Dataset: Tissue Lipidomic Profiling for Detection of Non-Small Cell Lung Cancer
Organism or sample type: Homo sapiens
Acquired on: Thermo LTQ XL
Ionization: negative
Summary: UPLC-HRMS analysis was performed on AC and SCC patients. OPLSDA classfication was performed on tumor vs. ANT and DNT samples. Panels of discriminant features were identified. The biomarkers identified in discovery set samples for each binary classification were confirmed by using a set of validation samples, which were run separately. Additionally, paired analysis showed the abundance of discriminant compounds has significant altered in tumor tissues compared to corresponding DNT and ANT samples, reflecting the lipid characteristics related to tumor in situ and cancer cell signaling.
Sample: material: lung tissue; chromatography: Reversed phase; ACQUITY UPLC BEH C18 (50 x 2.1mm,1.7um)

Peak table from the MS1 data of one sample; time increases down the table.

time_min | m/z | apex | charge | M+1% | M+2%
10.76 | 881.676 | 4.9e4 | - | - | -
10.76 | 212.082 | 4.5e4 | - | - | -
10.76 | 255.233 | 4.5e4 | - | - | -
10.78 | 136.050 | 1.9e5 | - | - | -
10.78 | 115.039 | 5.4e4 | - | - | -
10.80 | 112.981 | 1.3e5 | - | - | -
10.80 | 161.071 | 5.4e4 | - | - | -
10.80 | 208.051 | 4.7e4 | - | - | -
10.80 | 219.067 | 4.4e4 | - | - | -
10.80 | 232.062 | 4.4e4 | - | - | -
10.82 | 123.055 | 7.3e4 | - | - | -
10.82 | 191.056 | 5.0e4 | - | - | -
10.84 | 117.019 | 9.1e4 | - | - | -
10.84 | 158.071 | 8.8e4 | - | - | -
10.84 | 234.042 | 4.5e4 | - | - | -
10.86 | 856.606 | 5.4e4 | - | - | -
10.86 | 280.983 | 4.5e4 | - | - | -
10.88 | 718.540 | 1.8e5 | 1 | 42 | -
10.88 | 840.614 | 4.8e4 | - | - | -
10.88 | 724.911 | 4.4e4 | - | - | -
10.88 | 157.086 | 4.2e4 | - | - | -
10.90 | 331.066 | 4.5e4 | - | - | -
10.92 | 190.025 | 5.1e4 | - | - | -
10.94 | 112.988 | 8.1e4 | - | - | -
10.95 | 714.545 | 3.2e5 | 1 | 40 | 15
10.95 | 117.019 | 6.5e4 | - | - | -
10.95 | 145.086 | 4.9e4 | - | - | -
10.97 | 209.083 | 7.3e4 | - | - | -
10.97 | 224.046 | 4.3e4 | - | - | -
11.01 | 677.546 | 3.6e5 | 1 | 33 | -
11.01 | 626.549 | 9.8e4 | - | - | -
11.01 | 599.529 | 5.7e4 | - | - | -
11.03 | 609.558 | 4.7e5 | 1 | 26 | -
11.03 | 771.575 | 1.6e5 | - | - | -
11.03 | 117.019 | 6.3e4 | - | - | -
11.03 | 238.073 | 4.8e4 | - | - | -
11.03 | 193.035 | 4.3e4 | - | - | -
11.05 | 765.563 | 5.0e4 | - | - | -
11.05 | 172.014 | 4.7e4 | - | - | -
11.07 | 880.531 | 5.0e4 | - | - | -
11.07 | 116.927 | 4.3e4 | - | - | -
11.09 | 926.636 | 2.0e5 | 1 | 52 | -
11.09 | 180.030 | 4.4e4 | - | - | -
11.09 | 238.037 | 4.3e4 | - | - | -
11.11 | 1086.673 | 3.4e5 | 1 | 50 | 22
11.11 | 770.571 | 2.7e5 | - | - | -
11.11 | 800.627 | 1.3e5 | 1 | 46 | -
11.11 | 817.616 | 7.8e4 | 1 | 59 | -
11.11 | 210.078 | 6.6e4 | - | - | -
11.11 | 223.133 | 4.8e4 | - | - | -
11.13 | 812.544 | 2.2e5 | 1 | 50 | -
11.17 | 117.019 | 7.8e4 | - | - | -
11.17 | 133.013 | 5.3e4 | - | - | -
11.17 | 250.073 | 4.7e4 | - | - | -
11.19 | 233.046 | 5.4e4 | - | - | -
11.19 | 442.121 | 4.3e4 | - | - | -
11.21 | 125.023 | 6.2e4 | - | - | -
11.23 | 613.562 | 1.0e5 | - | - | -
11.23 | 869.646 | 6.9e4 | - | - | -
11.23 | 257.842 | 4.6e4 | - | - | -
11.25 | 680.545 | 2.8e5 | 1 | 44 | -
11.27 | 852.658 | 1.1e5 | 1 | 52 | -
11.27 | 920.646 | 7.0e4 | - | - | -
11.27 | 173.071 | 4.9e4 | - | - | -
11.29 | 612.558 | 2.7e5 | - | - | -
11.29 | 221.154 | 4.4e4 | - | - | -
11.29 | 221.057 | 4.3e4 | - | - | -
11.31 | 602.529 | 4.3e4 | - | - | -
11.32 | 187.941 | 1.7e5 | - | - | -
11.32 | 629.548 | 8.8e4 | 1 | 37 | -
11.32 | 219.041 | 5.7e4 | - | - | -
11.32 | 131.043 | 5.2e4 | - | - | -
11.34 | 805.643 | 1.8e5 | 1 | 55 | -
11.34 | 648.915 | 5.3e4 | - | - | -
11.36 | 531.174 | 2.7e5 | - | - | -
11.36 | 134.046 | 6.7e4 | - | - | -
11.36 | 225.041 | 6.4e4 | - | - | -
11.36 | 666.060 | 5.5e4 | - | - | -
11.36 | 204.030 | 4.7e4 | - | - | -
11.36 | 151.039 | 4.5e4 | - | - | -
11.36 | 273.061 | 4.3e4 | - | - | -
11.38 | 817.581 | 4.3e5 | - | - | -
11.38 | 132.055 | 2.0e5 | - | - | -
11.42 | 251.057 | 4.7e4 | - | - | -
11.44 | 843.661 | 5.3e5 | 1 | 65 | 18
11.44 | 818.585 | 1.4e5 | - | - | -
11.44 | 219.067 | 4.7e4 | - | - | -
11.44 | 199.025 | 4.2e4 | - | - | -
11.46 | 796.585 | 5.8e4 | - | - | -
11.46 | 238.073 | 5.2e4 | - | - | -
11.48 | 858.679 | 1.6e5 | 1 | 40 | -
11.48 | 117.019 | 8.4e4 | - | - | -
11.48 | 248.029 | 4.5e4 | - | - | -
11.48 | 126.018 | 4.4e4 | - | - | -
11.50 | 224.803 | 5.4e5 | - | - | -
11.50 | 231.931 | 4.2e5 | - | - | -
11.50 | 226.801 | 3.7e5 | - | - | -
11.50 | 187.941 | 2.2e5 | - | - | -
11.50 | 249.978 | 1.6e5 | - | - | -
11.50 | 112.981 | 1.1e5 | - | - | -
11.50 | 136.862 | 7.9e4 | - | - | -
11.50 | 228.798 | 7.4e4 | - | - | -
11.50 | 210.883 | 6.6e4 | - | - | -
11.50 | 295.228 | 5.5e4 | - | - | -
11.50 | 146.071 | 5.2e4 | - | - | -
11.50 | 700.908 | 4.8e4 | - | - | -
11.50 | 140.034 | 4.4e4 | - | - | -
11.52 | 802.575 | 7.6e4 | 1 | 66 | -
11.52 | 201.112 | 4.4e4 | - | - | -
11.54 | 857.675 | 3.4e5 | - | - | -
11.58 | 875.687 | 4.8e5 | 1 | 49 | 16
11.58 | 112.981 | 1.1e5 | - | - | -
11.58 | 820.610 | 4.4e4 | - | - | -
11.60 | 868.610 | 1.1e5 | 1 | 70 | -
11.60 | 732.576 | 8.2e4 | 1 | 48 | -
11.60 | 117.019 | 7.6e4 | - | - | -
11.62 | 782.592 | 7.9e4 | - | - | -
11.62 | 819.652 | 6.2e4 | - | - | -
11.62 | 714.605 | 4.9e4 | - | - | -
11.62 | 846.563 | 4.4e4 | - | - | -
11.64 | 166.040 | 1.0e5 | - | - | -
11.64 | 1120.693 | 9.0e4 | 1 | 68 | -
11.64 | 641.548 | 5.3e4 | - | - | -
11.64 | 664.589 | 5.2e4 | - | - | -
11.64 | 960.656 | 4.4e4 | - | - | -
11.66 | 145.086 | 4.6e4 | - | - | -
11.68 | 692.546 | 2.1e5 | 1 | 46 | -
11.70 | 817.646 | 3.6e5 | 1 | 54 | -
11.70 | 193.035 | 4.3e4 | - | - | -
11.70 | 781.588 | 4.2e4 | - | - | -
11.71 | 112.980 | 1.3e5 | - | - | -
11.71 | 115.039 | 5.3e4 | - | - | -
11.71 | 199.025 | 4.8e4 | - | - | -
11.73 | 624.558 | 1.4e5 | 1 | 44 | -
11.73 | 226.073 | 4.7e4 | - | - | -
11.75 | 849.671 | 7.4e4 | 1 | 62 | -
11.77 | 117.019 | 7.8e4 | - | - | -
11.77 | 831.657 | 4.8e4 | - | - | -
11.79 | 104.024 | 1.2e5 | - | - | -
11.79 | 846.625 | 7.1e4 | - | - | -
11.81 | 171.102 | 7.0e4 | - | - | -
11.81 | 869.679 | 6.5e4 | - | - | -
11.85 | 776.602 | 1.7e5 | 1 | 48 | -
11.85 | 708.616 | 6.0e4 | - | - | -
11.85 | 131.070 | 5.6e4 | - | - | -
11.87 | 195.050 | 4.3e4 | - | - | -
11.89 | 676.590 | 9.8e4 | 1 | 51 | -
11.89 | 117.019 | 7.0e4 | - | - | -
11.89 | 693.580 | 5.7e4 | - | - | -
11.89 | 169.040 | 4.6e4 | - | - | -
11.91 | 792.614 | 3.6e5 | 1 | 49 | 18
11.91 | 196.910 | 1.1e5 | - | - | -
11.91 | 238.073 | 5.0e4 | - | - | -
11.91 | 248.029 | 4.7e4 | - | - | -
11.91 | 129.045 | 4.4e4 | - | - | -
11.93 | 116.024 | 4.8e5 | - | - | -
11.93 | 237.041 | 5.3e4 | - | - | -
11.93 | 216.031 | 4.7e4 | - | - | -
11.95 | 299.919 | 1.1e5 | - | - | -
11.95 | 198.067 | 8.6e4 | - | - | -
11.95 | 222.078 | 5.9e4 | - | - | -
11.99 | 117.019 | 7.6e4 | - | - | -
11.99 | 259.045 | 5.1e4 | - | - | -
11.99 | 212.082 | 4.6e4 | - | - | -
11.99 | 229.073 | 4.4e4 | - | - | -
11.99 | 177.019 | 4.3e4 | - | - | -
12.01 | 159.067 | 1.7e5 | - | - | -
12.01 | 821.528 | 4.4e4 | - | - | -
12.01 | 161.071 | 4.3e4 | - | - | -
12.03 | 145.051 | 2.5e5 | - | - | -
12.03 | 873.672 | 1.3e5 | 1 | 50 | -
12.03 | 162.838 | 9.9e4 | - | - | -
12.03 | 173.035 | 7.1e4 | - | - | -
12.03 | 225.078 | 6.6e4 | - | - | -
12.03 | 136.862 | 5.8e4 | - | - | -
12.03 | 117.044 | 5.1e4 | - | - | -
12.03 | 198.041 | 5.1e4 | - | - | -
12.03 | 216.041 | 4.4e4 | - | - | -
12.05 | 894.661 | 4.3e4 | - | - | -
12.05 | 140.034 | 4.2e4 | - | - | -
12.07 | 206.046 | 6.8e4 | - | - | -
12.07 | 260.058 | 5.4e4 | - | - | -
12.07 | 281.105 | 4.4e4 | - | - | -
12.07 | 181.079 | 4.3e4 | - | - | -
12.10 | 112.003 | 4.3e4 | - | - | -
12.12 | 289.056 | 1.2e5 | - | - | -
12.12 | 118.991 | 5.9e4 | - | - | -
12.14 | 818.629 | 1.3e5 | 1 | 63 | -
12.14 | 117.019 | 6.4e4 | - | - | -
12.14 | 724.911 | 5.2e4 | - | - | -
12.16 | 130.040 | 4.4e5 | - | - | -
12.16 | 152.977 | 1.2e5 | - | - | -
12.16 | 208.062 | 7.1e4 | - | - | -
12.16 | 226.037 | 6.2e4 | - | - | -
12.16 | 203.057 | 6.1e4 | - | - | -
12.16 | 155.873 | 5.7e4 | - | - | -
12.16 | 360.715 | 5.1e4 | - | - | -
12.16 | 204.030 | 4.6e4 | - | - | -
12.18 | 239.028 | 2.9e5 | - | - | -
12.18 | 156.056 | 2.3e5 | - | - | -
